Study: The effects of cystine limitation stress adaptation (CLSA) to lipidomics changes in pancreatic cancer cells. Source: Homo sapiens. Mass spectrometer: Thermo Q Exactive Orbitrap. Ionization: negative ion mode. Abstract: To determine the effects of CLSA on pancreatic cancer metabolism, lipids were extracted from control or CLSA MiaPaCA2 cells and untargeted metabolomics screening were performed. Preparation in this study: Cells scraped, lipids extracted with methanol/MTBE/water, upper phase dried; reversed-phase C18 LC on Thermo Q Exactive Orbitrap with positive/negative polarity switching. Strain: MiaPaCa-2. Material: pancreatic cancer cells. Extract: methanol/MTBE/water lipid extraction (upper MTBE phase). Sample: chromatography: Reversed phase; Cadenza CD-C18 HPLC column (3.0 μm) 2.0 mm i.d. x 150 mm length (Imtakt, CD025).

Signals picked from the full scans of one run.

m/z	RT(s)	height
428.1879	807	1.3e5
319.1037	807	1.1e5
321.1557	807	9.9e4
835.5572	807	9.5e4
265.9507	807	8.9e4
269.1394	807	6.8e4
366.1409	807	6.8e4
327.1453	807	6.5e4
392.1560	809	2.7e5
526.2144	809	1.8e5
425.1589	809	1.7e5
323.2959	809	1.6e5
380.1566	809	1.6e5
387.2028	809	1.4e5
337.0295	809	1.4e5
308.9982	809	1.4e5
489.1974	809	1.3e5
255.0264	809	1.3e5
431.2288	809	1.2e5
365.1821	809	1.2e5
394.9762	809	1.2e5
417.2135	809	1.2e5
605.2825	809	1.1e5
521.2235	809	1.1e5
281.0255	809	1.1e5
593.2822	809	1.0e5
440.1776	809	1.0e5
429.1768	809	1.0e5
468.1728	809	9.9e4
144.0675	809	9.7e4
794.9550	809	9.6e4
315.1816	809	9.5e4
271.1551	809	9.1e4
301.0118	809	6.4e4
183.1034	809	5.7e4
327.1085	809	4.7e4
452.1777	812	5.3e5
389.1822	812	4.6e5
243.0876	812	4.2e5
259.0823	812	4.0e5
408.1515	812	3.8e5
493.2298	812	3.8e5
203.0567	812	3.7e5
331.1402	812	3.6e5
436.1814	812	3.5e5
333.1195	812	3.5e5
481.2296	812	3.4e5
229.0720	812	3.4e5
215.0567	812	3.3e5
378.1406	812	3.3e5
189.0412	812	3.2e5
242.9436	812	3.2e5
332.9223	812	3.1e5
477.2342	812	3.1e5
521.2603	812	3.1e5
217.0721	812	3.1e5
537.2552	812	3.1e5
350.1097	812	3.0e5
431.1930	812	3.0e5
509.2246	812	2.9e5
447.2240	812	2.8e5
289.0931	812	2.8e5
433.2084	812	2.8e5
449.2035	812	2.7e5
454.1934	812	2.7e5
373.1873	812	2.6e5
343.1402	812	2.6e5
220.9685	812	2.6e5
473.2826	812	2.6e5
175.0619	812	2.5e5
245.0668	812	2.5e5
510.2193	812	2.5e5
496.2039	812	2.4e5
461.2033	812	2.4e5
461.2396	812	2.4e5
199.0618	812	2.4e5
359.1716	812	2.3e5
466.1932	812	2.3e5
364.1251	812	2.2e5
315.1088	812	2.2e5
419.2399	812	2.2e5
159.0307	812	2.1e5
334.1145	812	2.1e5
159.9764	812	2.1e5
396.1514	812	2.0e5
393.1772	812	1.9e5
465.2340	812	1.9e5
553.2500	812	1.9e5
231.0514	812	1.8e5
232.9320	812	1.8e5
271.0823	812	1.8e5
394.1360	812	1.8e5
482.1883	812	1.8e5
438.1623	812	1.7e5
435.2243	812	1.6e5
381.1327	812	1.6e5
463.1824	812	1.6e5
480.2089	812	1.6e5
505.2655	812	1.6e5
313.1295	812	1.6e5
